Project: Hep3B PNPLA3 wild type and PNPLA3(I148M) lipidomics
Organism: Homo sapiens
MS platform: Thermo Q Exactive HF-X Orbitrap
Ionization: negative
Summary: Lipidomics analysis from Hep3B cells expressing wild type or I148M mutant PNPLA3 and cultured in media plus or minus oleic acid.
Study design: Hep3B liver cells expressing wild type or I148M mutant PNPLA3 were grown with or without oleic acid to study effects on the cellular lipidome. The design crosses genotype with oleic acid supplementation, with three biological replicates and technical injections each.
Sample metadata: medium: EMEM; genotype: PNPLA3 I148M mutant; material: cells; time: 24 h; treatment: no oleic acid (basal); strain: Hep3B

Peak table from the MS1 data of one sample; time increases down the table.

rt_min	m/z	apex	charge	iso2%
11.95	743.5342	3.7e5	-	-
11.95	857.6012	3.0e5	-	-
11.95	809.5151	2.4e5	-	-
11.95	1525.1022	1.2e5	-	-
11.95	790.4524	1.1e5	-	-
11.95	1539.1212	1.0e5	-	-
11.96	849.5495	2.5e5	-	-
11.96	810.5666	1.7e5	1	-
11.96	1486.0841	1.4e5	1	51
11.96	1562.1254	1.3e5	-	-
11.96	484.9998	7.3e4	-	-
11.98	1548.1060	1.8e5	1	-
11.98	302.8312	7.2e4	-	-
11.98	241.9960	6.5e4	-	-
11.98	454.4347	5.7e4	-	-
11.99	1510.0849	2.1e5	1	-
11.99	1513.1011	1.6e5	-	-
11.99	1506.0542	1.3e5	1	-
11.99	764.1380	1.3e5	-	-
11.99	757.5588	1.2e5	-	-
11.99	770.7213	1.2e5	-	-
11.99	886.5652	6.2e4	-	-
12.00	884.5642	2.7e5	-	-
12.00	1530.0523	2.4e5	1	88
12.00	214.4208	2.0e5	-	-
12.00	1536.1092	1.9e5	-	-
12.00	770.4954	1.8e5	1	-
12.00	900.4990	1.6e5	1	-
12.00	1538.1156	1.5e5	-	-
12.00	937.5811	1.2e5	-	-
12.00	743.5946	1.2e5	-	-
12.00	764.1219	1.1e5	-	-
12.00	878.5123	9.6e4	-	-
12.00	1509.0673	7.7e4	-	-
12.00	786.5656	7.6e4	-	-
12.00	221.1543	6.2e4	-	-
12.00	271.2280	5.4e4	-	-
12.02	819.5870	2.4e5	-	-
12.02	453.4313	1.7e5	-	-
12.02	764.9201	1.1e5	-	-
12.02	1654.0989	1.1e5	-	-
12.02	758.4005	9.3e4	-	-
12.02	1556.0700	8.5e4	-	-
12.02	426.4032	5.9e4	-	-
12.03	955.5530	3.1e5	1	-
12.03	894.4818	2.0e5	1	-
12.03	1512.0961	1.8e5	-	-
12.03	926.5360	8.7e4	-	-
12.03	702.5450	8.7e4	-	-
12.03	297.1623	7.9e4	-	-
12.03	294.1793	7.8e4	-	-
12.03	1514.1070	6.6e4	-	-
12.03	227.0921	4.8e4	-	-
12.05	481.3322	2.0e5	1	-
12.05	473.2823	1.6e5	-	-
12.05	455.4106	9.2e4	-	-
12.05	897.5006	7.9e4	-	-
12.05	760.3911	7.4e4	-	-
12.05	1475.0881	6.9e4	-	-
12.05	732.5401	6.4e4	-	-
12.06	747.6158	2.3e5	1	-
12.06	672.4972	1.8e5	-	-
12.06	736.5503	1.4e5	-	-
12.06	772.7613	7.4e4	-	-
12.06	219.8781	6.5e4	-	-
12.08	1478.8720	1.0e5	1	-
12.08	440.4188	7.3e4	-	-
12.08	742.6326	6.9e4	-	-
12.09	796.5115	3.3e5	1	-
12.09	698.5135	1.3e5	-	-
12.09	1496.0653	9.8e4	-	-
12.11	836.5825	1.9e5	-	-
12.11	848.5438	1.5e5	-	-
12.11	737.5516	9.1e4	-	-
12.11	862.5977	5.5e4	-	-
12.11	711.6528	4.2e4	-	-
12.12	297.1531	8.3e4	-	-
12.13	757.6466	3.0e5	1	18
12.13	939.5971	7.9e4	-	-
12.13	831.6467	6.8e4	-	-
12.13	203.0596	6.6e4	-	-
12.15	668.5474	3.7e5	1	-
12.15	826.6366	1.7e5	-	-
12.15	846.5263	1.6e5	1	-
12.15	837.5862	9.2e4	-	-
12.15	650.1865	5.8e4	-	-
12.16	582.7698	1.4e5	-	-
12.16	1122.7165	1.3e5	-	-
12.16	806.5552	1.1e5	-	-
12.16	882.4822	9.1e4	1	-
12.16	578.4343	8.5e4	-	-
12.16	1120.0234	7.8e4	-	-
12.16	740.5635	7.0e4	-	-
12.16	776.6008	6.2e4	-	-
12.16	1304.0507	6.2e4	-	-
12.16	782.4961	4.8e4	-	-
12.16	645.6893	4.1e4	-	-
12.18	696.4883	2.0e5	1	-
12.18	888.4979	1.2e5	-	-
12.18	582.2421	1.1e5	-	-
12.18	586.6294	8.4e4	-	-
12.18	1291.0391	7.9e4	-	-
12.18	608.5068	7.4e4	-	-
12.19	1275.7928	1.9e5	1	38
12.19	934.6477	8.8e4	1	-
12.19	719.5864	7.6e4	-	-
12.19	313.2385	5.2e4	-	-
12.21	761.5318	2.9e5	-	-
12.21	570.5101	1.7e5	1	35
12.21	425.4000	1.6e5	-	-
12.21	788.5881	1.3e5	1	-
12.21	737.6782	9.6e4	-	-
12.21	495.4783	8.3e4	-	-
12.21	1123.7171	7.2e4	-	-
12.22	762.6004	1.5e5	-	-
12.22	735.5190	1.5e5	1	-
12.22	214.1346	1.4e5	-	-
12.22	738.5862	7.0e4	-	-
12.22	860.5909	5.7e4	-	-
12.22	311.2228	5.6e4	-	-
12.22	474.2864	4.8e4	-	-
12.22	211.0972	4.5e4	-	-
12.24	735.5817	1.7e5	1	-
12.24	638.4979	1.2e5	-	-
12.24	805.6655	8.9e4	-	-
12.24	509.4937	6.5e4	-	-
12.24	233.9302	5.3e4	-	-
12.25	762.5341	1.5e5	-	-
12.25	244.9851	1.4e5	-	-
12.25	763.6024	1.2e5	-	-
12.25	967.5531	5.4e4	-	-
12.25	871.5507	4.7e4	-	-
12.26	880.5324	1.6e5	1	23
12.26	896.4985	1.5e5	1	-
12.26	930.6233	9.7e4	1	-
12.26	742.6323	7.0e4	-	-
12.26	596.5262	6.1e4	-	-
12.26	904.5279	5.8e4	-	-
12.26	720.5895	5.2e4	-	-
12.26	845.5339	5.1e4	-	-
12.26	892.6067	4.8e4	-	-
12.26	920.5131	4.7e4	-	-
12.26	595.3255	4.1e4	-	-
12.28	777.6344	2.4e5	-	-
12.28	902.5153	1.8e5	-	-
12.28	859.5899	7.4e4	-	-
12.28	970.5014	6.9e4	1	-
12.28	877.5746	5.8e4	-	-
12.28	407.1687	5.7e4	-	-
12.28	948.5123	4.5e4	-	-
12.28	850.5028	4.0e4	-	-
12.28	812.1119	3.8e4	-	-
12.29	299.9189	1.1e5	-	-
12.29	241.9959	7.8e4	-	-
12.29	232.9311	4.3e4	-	-
12.31	715.6118	8.2e4	-	-
12.31	952.5501	4.8e4	-	-
12.32	226.9781	1.6e5	-	-
12.32	264.9343	4.8e4	-	-
12.32	661.4815	4.2e4	-	-
12.32	315.2539	4.1e4	-	-
12.34	825.6339	2.3e5	-	-
12.34	903.5182	1.1e5	-	-
12.34	206.9722	1.0e5	-	-
12.34	795.6351	9.5e4	-	-
12.34	769.5716	9.3e4	-	-
12.34	827.6405	4.2e4	-	-
12.34	886.5565	4.1e4	-	-
12.35	329.0324	8.7e4	-	-
12.35	271.0159	7.2e4	-	-
12.35	310.9309	5.5e4	-	-
12.35	1233.7843	4.7e4	1	-
12.37	800.5456	2.5e5	-	-
12.37	761.5194	1.8e5	-	-
12.37	799.5499	1.2e5	-	-
12.37	924.5857	5.8e4	-	-
12.37	864.4990	3.9e4	-	-
12.37	960.6622	3.9e4	-	-
12.38	687.4967	3.3e5	1	19
12.38	922.5790	2.5e5	-	-
12.38	242.9432	1.8e5	-	-
12.38	910.5799	8.2e4	-	-
12.38	1249.7783	7.5e4	1	-
12.38	690.5080	7.4e4	-	-
12.38	207.0882	5.9e4	-	-
12.38	666.5091	4.4e4	-	-
12.38	782.4970	4.0e4	-	-
12.40	822.5264	8.1e4	-	-
12.40	300.0965	7.5e4	-	-
12.40	964.5507	7.4e4	1	-
12.40	699.5168	5.3e4	-	-
12.40	991.5705	3.9e4	-	-
12.41	794.6321	3.6e5	-	-
12.41	812.5814	3.0e5	-	-
12.41	248.9727	2.1e5	-	-
12.41	724.5290	9.6e4	-	-
12.41	911.5759	9.5e4	1	-
12.41	898.5699	5.9e4	-	-
12.41	243.1600	3.9e4	-	-
12.43	972.5954	6.4e4	-	-
